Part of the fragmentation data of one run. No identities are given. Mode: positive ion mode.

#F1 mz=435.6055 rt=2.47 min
strong (>30%): 152.0589 112.0541 216.0881 147.0789 136.0646 120.0830 294.1451
medium (5-30%): 217.0908 215.1395 130.0537 232.0863 121.0863 295.1474 161.0622

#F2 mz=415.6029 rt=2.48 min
strong (>30%): 215.1392 112.0541
medium (5-30%): 136.0645 216.0909 216.1418 192.0798 244.1290 129.0694 201.1214 175.1202 155.0832 217.1167 171.1150 147.0817

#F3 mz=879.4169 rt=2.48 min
strong (>30%): 879.4213 663.3101 216.0883
medium (5-30%): 510.0723 192.0780 332.0745 152.0578 112.0545 664.3071 204.0858 493.2029 492.0647 468.0588 354.1682

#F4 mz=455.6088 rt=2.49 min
strong (>30%): 152.0591 136.0641
medium (5-30%): 216.0887 244.1290 153.0594 215.1415
weak (<5%): 187.1125 81.0397 129.1054

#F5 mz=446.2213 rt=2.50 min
strong (>30%): 136.0643 152.0588
medium (5-30%): 216.0865 143.1199 153.0444 86.1009
weak (<5%): 135.0339 129.1057 183.1127 201.1254

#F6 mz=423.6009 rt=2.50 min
strong (>30%): 152.0588 112.0543
medium (5-30%): 192.0771 136.0721 120.0846 223.1070 147.0791 156.0775 165.1065 153.0571 243.1317 216.0898 113.0501 185.1681

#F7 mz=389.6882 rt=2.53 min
strong (>30%): 215.1392 110.0751 143.1209 136.0643 175.1104 130.0882 132.1050
medium (5-30%): 227.1037 203.1025 267.1080 231.0973 159.0792 199.1085 167.0838

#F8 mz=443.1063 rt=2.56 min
strong (>30%): 136.0644 152.0585
medium (5-30%): 216.0922 215.1406 229.1519 197.1309 153.0606 101.0761 203.1047 230.1143 137.0633 231.1005 227.0999 228.1348

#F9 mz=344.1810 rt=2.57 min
strong (>30%): 229.1555 185.0925 136.0785 239.1387
medium (5-30%): 129.1034 116.0770 147.1158 167.0852 110.0744 199.1097 215.1437 309.1498 86.1036 213.0882

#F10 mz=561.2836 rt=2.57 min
strong (>30%): 157.1353 185.1312 191.1042 288.1163 136.0641 187.0737
medium (5-30%): 173.0937 201.1236 217.0812 185.0930 242.1120 186.1311 359.1546 159.0784

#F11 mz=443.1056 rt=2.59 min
strong (>30%): 152.0588 136.0649
medium (5-30%): 216.0914 203.1040 229.1553 217.1187 215.1394 230.1118 153.0589 197.1309 213.0853 86.1012 153.0435 137.0656

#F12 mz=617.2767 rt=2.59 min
strong (>30%): 187.1087 342.1287 213.0862 241.0809 272.1276 413.1652
medium (5-30%): 259.0927 215.1376 316.1129 230.1109 343.1910 217.0799 371.1894 400.2081

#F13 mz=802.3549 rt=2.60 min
strong (>30%): 802.3597 454.2295 326.1687 477.1909 213.0878
medium (5-30%): 459.1832 568.2692 243.1092 669.3176 442.1546 455.2343 460.1734 785.3323 622.0247

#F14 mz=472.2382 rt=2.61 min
strong (>30%): 155.0830 268.1660
medium (5-30%): 127.0892 215.1371 143.1202 229.1206 183.1135 201.1243 205.0828 171.1152 86.1013 156.0844 339.2007 228.1311

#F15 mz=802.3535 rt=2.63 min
strong (>30%): 802.3535 454.2293 477.1946 326.1699 213.0869 568.2734 243.1060
medium (5-30%): 622.0275 459.1844 669.3257 308.1584 785.3336 460.1758 455.2299

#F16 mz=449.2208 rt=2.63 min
strong (>30%): 171.0782 243.1337 197.1291 116.0747 152.0590 132.1038 203.1045 102.0588 161.0946 143.0833 189.0882
medium (5-30%): 213.0869 86.1012 300.1180

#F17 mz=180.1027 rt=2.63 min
strong (>30%): 103.0589 120.0855 91.0590
medium (5-30%): 102.0501 104.0633 118.0691 119.0749 121.0838
weak (<5%): 92.0634

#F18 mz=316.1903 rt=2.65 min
strong (>30%): 175.1203 86.1017 203.1033 158.0938 229.1547 269.1224 157.1000 116.0739 185.0929 219.1324
medium (5-30%): 173.1286 169.1366 287.1325 110.0741

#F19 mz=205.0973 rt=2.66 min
strong (>30%): 118.0684 143.0748 115.0574 130.0689 117.0611 91.0592 142.0668 146.0622
medium (5-30%): 144.0805 132.0827 116.0602 131.0720 132.0478 103.0558

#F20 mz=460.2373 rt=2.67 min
strong (>30%): 201.1236 169.0992 230.0779 202.0837 184.0737 132.1046 86.1014 212.0954 197.0916 214.1178 247.1292 127.0894 187.1064 129.1052

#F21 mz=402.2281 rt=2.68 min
strong (>30%): 143.1203 129.1051 86.1020 173.0943 196.0626 116.0754 102.0584 84.0497 110.0763 187.1064 171.1130 136.0667
medium (5-30%): 173.1293 175.1180

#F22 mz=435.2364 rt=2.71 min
strong (>30%): 203.1032 187.1091 231.0976 244.1648
medium (5-30%): 358.2065 325.1875 140.0743 185.0927 221.1295 211.1449 201.1229 169.0989 183.1506 173.0933

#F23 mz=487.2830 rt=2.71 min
strong (>30%): 147.0798 215.1379 157.1004 171.1129 228.1331 175.1112 155.0842 86.1010 183.1146 201.1253 202.0846 130.0526 259.1046 156.0785

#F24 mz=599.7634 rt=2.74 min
strong (>30%): 136.0779 348.1181 366.1289
medium (5-30%): 407.2273 152.0604 465.1895 234.1440 235.1458 175.0732 137.0840 338.1361 173.0952 213.1225 187.0722

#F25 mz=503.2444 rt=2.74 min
strong (>30%): 187.0719 244.0906 159.0795 187.1077 201.1232 217.0802 143.1220 173.1275 86.1039 155.0829 216.0985 181.0611 189.1233 226.0852

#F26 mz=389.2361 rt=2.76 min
strong (>30%): 143.1208 86.1011
medium (5-30%): 217.1173 129.1052 159.0934 171.1151 130.0900 84.0860 201.1203 219.1322 102.0585 197.1312 173.1277 110.0738

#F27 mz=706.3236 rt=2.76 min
strong (>30%): 503.2100 456.1718 441.1771 474.1832 327.1278 424.1468 660.3308 215.1370 345.1395 423.1654 295.1007 187.0701 587.2670 256.0928

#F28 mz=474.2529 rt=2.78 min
strong (>30%): 215.1394 198.0779 86.1017 243.1330 152.0730 215.1027 173.0928 232.1288 102.0591 229.1547
medium (5-30%): 226.0822 186.1247 244.0905 127.0902

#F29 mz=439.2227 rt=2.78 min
strong (>30%): 215.1391 110.0760 143.1204 217.1177 354.1721 171.1125 356.1455 424.1466 267.1082 396.1473 227.1034 199.1089
medium (5-30%): 183.1482 378.1377

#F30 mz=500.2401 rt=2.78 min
strong (>30%): 185.1658 214.1173 230.1138 171.1149 213.1595 257.1224 213.0889 187.1073 270.1789 300.1917 215.1397 143.1217 156.0804 288.1182

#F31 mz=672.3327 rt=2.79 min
strong (>30%): 170.0939 299.1352 672.3340
medium (5-30%): 281.1242 357.1725 286.1417 509.2713 136.0791 258.1050 183.1536 217.1176 470.2628 340.1812 233.1283

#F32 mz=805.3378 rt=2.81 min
strong (>30%): 805.3424 129.1061
medium (5-30%): 433.1720 187.1088 226.1181 567.3064 802.4222 460.2002 244.1283 213.0872 801.4155 568.3016 213.1641 373.1527

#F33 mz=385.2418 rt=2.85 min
strong (>30%): 183.1506 141.1052
medium (5-30%): 110.0758 116.0742 169.0992 175.1141 86.1015 158.0962 211.1460 185.1642 136.0792 140.0858 143.1222 215.1376

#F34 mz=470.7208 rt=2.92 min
strong (>30%): 244.1296 217.1192
medium (5-30%): 201.1241 155.0826 217.0829 156.0802 255.1447 229.1544 110.0737 129.1052 245.1316 181.0607 86.1027 229.1195

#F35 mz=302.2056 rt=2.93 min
strong (>30%): 143.1203 110.0753 86.1011 136.0777
medium (5-30%): 84.0861 129.1041 175.1184 156.0802 84.0492 100.0796 87.0638 130.0873 141.1040 154.0531

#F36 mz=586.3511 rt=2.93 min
strong (>30%): 228.1343 327.2019 199.1453 171.1507 171.1144 187.1072 299.2060 299.1683 200.1437
medium (5-30%): 185.0933 183.1517 227.1038 161.0941 211.1458

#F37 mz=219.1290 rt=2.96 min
strong (>30%): 110.0749 156.0789
medium (5-30%): 93.0484 86.1025 84.0866 144.0832 111.0781
weak (<5%): 122.0702

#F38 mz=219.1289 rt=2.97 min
strong (>30%): 110.0750 156.0803
medium (5-30%): 111.0777 83.0615 84.0861 162.1066 91.0578 86.1016
weak (<5%): 144.0819 93.0477 95.0642 120.0818

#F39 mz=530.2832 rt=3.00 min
strong (>30%): 229.1551 231.0973 203.1019
medium (5-30%): 201.1228 230.1594 186.0868 213.0874 143.1189 185.0935 129.1063 187.1089 300.1888 186.1216 229.1199

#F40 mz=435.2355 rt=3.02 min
strong (>30%): 253.1292 203.1029 231.0971 156.0787 244.1633 217.1190 235.1189
medium (5-30%): 211.1447 185.0928 129.1043 358.2055 86.1024 183.1483 110.0755

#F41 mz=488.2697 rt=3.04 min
strong (>30%): 171.1146 159.0783 187.0721 143.1202 86.1026 185.0931 286.1378 215.1400 201.1236 243.1342 242.1143 203.1423 132.1056 129.1070

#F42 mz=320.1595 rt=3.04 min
strong (>30%): 143.1214 127.0897 110.0756 263.1387 159.1144 120.0849 156.0794 173.1288 86.1023 129.1048 188.0717
medium (5-30%): 201.1238 146.0997 155.0829

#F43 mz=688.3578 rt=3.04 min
strong (>30%): 314.1804 243.1082 243.1313 229.1548 342.1721 228.1335 215.1386 688.3635 438.2096 300.1257 240.1340
medium (5-30%): 357.1512 541.3038 569.3013

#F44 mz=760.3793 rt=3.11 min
strong (>30%): 501.2295 388.1427 760.3867 484.2062 614.3092 456.2078 473.2368 260.1601 147.0804 357.1785 259.1040
medium (5-30%): 244.0933 502.2329 615.3099

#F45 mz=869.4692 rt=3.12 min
strong (>30%): 869.4732
medium (5-30%): 325.1873 626.3170 245.1848 358.2033 788.4300 627.3203 866.3843 639.3761 591.2172 512.2751 866.3511 244.1680 302.1368

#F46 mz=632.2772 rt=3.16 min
strong (>30%): 229.1542 215.1383 259.0936 301.1018
medium (5-30%): 243.1335 258.1071 175.1212 371.1927 172.0645 157.0999 231.0993 129.1054 242.1489 214.1218

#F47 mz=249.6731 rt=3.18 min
strong (>30%): 175.1203 110.0752 86.1014
medium (5-30%): 116.0752 84.0865 158.0943 130.0989 156.0782 120.0824 129.1046 140.0853 102.0578 115.0916 130.0511

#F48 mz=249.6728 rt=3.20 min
strong (>30%): 175.1206 110.0752 86.1012
medium (5-30%): 116.0737 158.0938 129.1061 84.0850 156.0778 130.0969 185.1047 176.1248 112.0889 140.0841 199.1777

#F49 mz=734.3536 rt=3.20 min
strong (>30%): 486.1804 504.1936 415.1431 468.1727 397.1331 734.3573 617.2752 215.1396 231.1690 185.1299 599.2610 230.1168 316.1115 487.1824

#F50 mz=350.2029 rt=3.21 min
strong (>30%): 110.0757 120.0849 244.1659 136.0794 173.1286 147.1158 185.0949 156.0788 129.1051
medium (5-30%): 130.0547 86.1020 175.1191 207.1118 255.1444

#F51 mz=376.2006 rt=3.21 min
strong (>30%): 120.0839 129.1056 143.1210 110.0759 147.1142 201.1234 248.1588 175.1176 219.0800 173.1307 130.0907 86.1015 207.1143 243.0861

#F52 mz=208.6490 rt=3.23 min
strong (>30%): 110.0751 84.0861 175.1203
medium (5-30%): 120.0868 129.1060 103.0579 130.0914 84.0484 115.0896 147.1156 132.0855 176.0830 111.0805 150.0664

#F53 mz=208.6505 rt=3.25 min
strong (>30%): 110.0761 84.0863
medium (5-30%): 120.0833 130.0933 103.0599 175.1209 129.1064 116.0765 158.0919 83.0668 112.0903 86.1009 156.0738 170.0650

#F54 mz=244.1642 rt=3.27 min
strong (>30%): 110.0756 84.0863 129.1070 86.1022 130.0895
medium (5-30%): 175.1200 111.0787 147.1181 132.0818 120.0836 156.1052 156.0763 112.0889 84.0501

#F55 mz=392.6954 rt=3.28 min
strong (>30%): 201.1232 277.1161 110.0751 279.1337 166.0867 229.1200
medium (5-30%): 129.1055 120.0824 102.0591 86.1034 231.1146 156.0793 136.0766 116.0753

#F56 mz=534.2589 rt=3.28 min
strong (>30%): 159.0931 129.1036 204.1322 187.1076 201.1228 217.1182 143.1192 86.1016
medium (5-30%): 215.1399 203.1025 173.1268 532.2812 187.0877 300.1567

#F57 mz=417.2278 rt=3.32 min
strong (>30%): 272.1601 129.1061 201.1250 217.1347 143.1200 245.1288 215.1389 120.0850 169.1350 229.1164 197.1300 147.1140 187.1076 243.1364

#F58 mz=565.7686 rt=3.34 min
strong (>30%): 201.1255 189.1244 279.1339 315.1284 110.0756 529.2226 201.0845 244.0917 409.0907 427.1005
medium (5-30%): 243.1338 302.0989 430.1547 451.0972

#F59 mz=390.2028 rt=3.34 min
strong (>30%): 110.0750 129.1049 143.1200 86.1019 130.0880 127.0898 147.1148 136.0779 348.1670 84.0867 229.1541 183.1131 175.0908 189.1230

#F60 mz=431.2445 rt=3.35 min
strong (>30%): 86.1021 143.1209 110.0757 173.1316 129.1052 229.1547 147.1151 157.1326 201.1248 141.1047 197.1292 120.0843 141.0681 215.1357

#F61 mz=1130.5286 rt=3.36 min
strong (>30%): 1130.5314
medium (5-30%): 628.2920 1055.4952 942.4120 503.2486 871.3796 943.4197 872.3845
weak (<5%): 611.2684 529.2271 602.3159 1056.5142 400.1731 742.3321

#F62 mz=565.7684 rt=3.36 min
strong (>30%): 279.1344 189.1257 201.1245 511.1216 427.1031 529.1393 547.1442 409.0898 529.2254 244.0909 469.1093 379.0761 215.1392
medium (5-30%): 280.1389

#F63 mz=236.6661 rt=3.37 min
strong (>30%): 110.0752 84.0869 175.1211 86.1020 130.0875 129.1032
medium (5-30%): 112.0888 116.0742 156.0798 197.1641 95.0658 131.0948 120.0841 178.1360

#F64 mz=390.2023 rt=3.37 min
strong (>30%): 110.0758 129.1043 136.0789 130.0900 86.1019 120.0842 348.1683 143.1196 147.1159 229.1558 173.1300 246.1235 215.1390 201.1242

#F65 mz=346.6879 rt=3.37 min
strong (>30%): 187.1451 303.1428 129.1060 110.0769 136.0786 156.0801 120.0844 86.1017
medium (5-30%): 159.1146 130.0898 84.0866 320.1712 201.1278 173.1294

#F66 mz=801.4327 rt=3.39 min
strong (>30%): 599.3378 415.2172 486.2538 528.3024 203.1032 397.2064 581.3271 357.2126 600.3410
medium (5-30%): 468.2392 274.1380 500.3068 510.2900 344.1810

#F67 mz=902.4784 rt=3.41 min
strong (>30%): 599.3390 304.1490 375.1858 902.4886
medium (5-30%): 600.3408 528.3028 486.2546 415.2164 581.3266 397.2088 529.3060 468.2448 571.3467 510.2905

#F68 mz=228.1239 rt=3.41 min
strong (>30%): 110.0760
medium (5-30%): 132.0836 159.0941 156.0792 170.0612 84.0862 130.0690 115.0574 86.1002 167.0940 129.1044 142.0682 122.0803 111.0735

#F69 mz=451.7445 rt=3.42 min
strong (>30%): 215.1387 129.1058 201.1251 157.1348 197.1308 173.0934 304.1494 102.0592 136.0783 268.1292 86.1016 156.0796 120.0842 229.1187

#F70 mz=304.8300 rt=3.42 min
strong (>30%): 110.0746 129.1055 237.1337
medium (5-30%): 143.1200 130.0898 147.1139 120.0850 84.0863 166.0647 188.0718 220.1097 156.0790 209.1423 258.1407

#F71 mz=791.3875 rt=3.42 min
strong (>30%): 578.2809 211.1456 374.2071 183.1498 791.3953 368.1446 214.1182 186.1231 579.2837
medium (5-30%): 503.2501 311.1714 244.1288 587.3170 293.1144

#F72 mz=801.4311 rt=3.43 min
strong (>30%): 599.3364 415.2178 486.2552 528.3002 203.1035 600.3373 397.2029 362.1349 215.1374 286.1720 244.1654 468.2425
medium (5-30%): 314.1692 326.1713

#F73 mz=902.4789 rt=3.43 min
strong (>30%): 599.3406 304.1509 375.1851 486.2567 600.3406 902.4880 528.3018 415.2169 397.2062
medium (5-30%): 581.3289 571.3441 468.2450 529.3038 510.2934

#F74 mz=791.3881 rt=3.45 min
strong (>30%): 578.2839 211.1442
medium (5-30%): 579.2831 791.3959 374.2044 186.1237 368.1445 214.1204 503.2466 183.1503 788.4216 311.1695 293.1106 215.1390

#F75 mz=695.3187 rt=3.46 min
strong (>30%): 567.2728 373.2085 351.1969 345.2103 260.1236 693.3677 342.1652 695.3223 155.0847 692.3684 203.1042 438.2299 323.2094 692.3226

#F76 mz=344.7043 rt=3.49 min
strong (>30%): 187.1458 229.1538 244.1660 86.1012 129.1047 147.1162 215.1373 110.0754 120.0844
medium (5-30%): 173.1311 183.1496 156.0755 130.0881 175.1210

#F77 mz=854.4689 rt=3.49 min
strong (>30%): 668.3710 555.2865 669.3776 538.2619 651.3475 854.4719
medium (5-30%): 229.1552 356.1929 556.2939 628.2993 527.2926 623.3503 652.3501 425.1805

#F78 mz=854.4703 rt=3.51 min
strong (>30%): 668.3696 555.2868 651.3459 538.2614 669.3753 854.4731
medium (5-30%): 652.3489 229.1523 539.2635 515.2722 527.2966 557.2911 425.1741 556.2871

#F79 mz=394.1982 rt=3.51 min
strong (>30%): 120.0851 136.0787 110.0749 129.1071
medium (5-30%): 201.1237 175.1214 183.1135 147.1161 86.1001 103.0581 159.0930 141.1061 183.1508 235.1010

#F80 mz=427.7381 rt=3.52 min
strong (>30%): 215.1391 187.1089 229.1539 185.1643 197.1278 201.1233 136.0778 216.1422 110.0757
medium (5-30%): 213.1583 129.1037 169.1373 86.1021 211.1418

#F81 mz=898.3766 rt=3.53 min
strong (>30%): 635.2687 522.1771 320.1227 229.1564 617.2589 722.2929 504.1725 120.0858 264.1161 373.1717
medium (5-30%): 599.3307 474.2257 704.2776 215.1373

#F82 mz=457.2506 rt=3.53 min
strong (>30%): 229.1543 247.1122 201.1235 228.1335 129.1062 229.1195 215.1370 237.1337 216.0979 110.0754
medium (5-30%): 251.1464 185.1660 171.1148 183.1117

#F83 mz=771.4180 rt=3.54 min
strong (>30%): 229.1550 543.2734 430.1910 315.1649 331.1200 771.4184
medium (5-30%): 544.2771 229.1178 444.2169 230.1571 301.1479 769.4522 515.2890 244.1291

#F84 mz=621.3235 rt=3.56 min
strong (>30%): 373.2048 260.1230 345.2122 621.3258 249.1279 229.1560 472.2751
medium (5-30%): 374.2120 171.1135 619.3116 203.1045 618.3226 473.2837 242.1123

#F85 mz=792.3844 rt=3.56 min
strong (>30%): 476.2475
medium (5-30%): 578.2849 359.1647 792.3958 477.2564 212.1022 216.0990 444.2059 293.1113 300.1487 171.1161 228.1331 184.1087 258.1432

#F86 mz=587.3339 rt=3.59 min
strong (>30%): 229.1560 243.1335 215.1382 86.1021 157.1363 357.1740 244.0942 229.1198 203.1133 201.1249
medium (5-30%): 159.0933 185.1641 185.1282 110.0757

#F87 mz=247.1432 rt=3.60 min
strong (>30%): 110.0755 112.1154 84.0866 155.1198 146.0383 118.0430 120.0628 86.0994 119.0527 117.0355 145.0310
medium (5-30%): 120.0833 91.0605 89.0444

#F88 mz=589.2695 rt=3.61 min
strong (>30%): 185.1295 229.1542 157.1352 357.1730 456.2421 358.1679 215.1346 392.2155
medium (5-30%): 185.1667 243.1328 86.1014 230.1140 244.0930 186.1285

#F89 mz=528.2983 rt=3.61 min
strong (>30%): 229.1529 213.1230 300.1545 528.3019 415.2142 228.1339 299.1680 200.1397 201.1240 171.1149 245.1129 211.1459 284.1242 129.1040

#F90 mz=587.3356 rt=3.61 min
strong (>30%): 229.1531 201.1250 215.1426 357.1742 157.1358 244.0925 86.1009 129.1054 229.1163 243.1340 185.1306 211.1437
medium (5-30%): 197.1277 186.1265

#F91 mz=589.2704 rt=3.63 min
strong (>30%): 185.1294 229.1532 157.1355 215.1396 357.1736 201.1232 243.1338 229.1173 86.1020
medium (5-30%): 185.1634 187.1118 261.1244 242.1498 456.2446

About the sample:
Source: Mus musculus
Mass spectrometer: maXis 4G
Preparation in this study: Samples extracted with methanol-water (7:3) with sulfadimethoxine internal standard; reverse phase C18 LC-MS on a maXis qTOF, positive electrospray.
Sample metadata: treatment: taurocholic acid gavage; material: jejunum; extract: methanol-water (7:3)
Data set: Bile acids gavage experiment
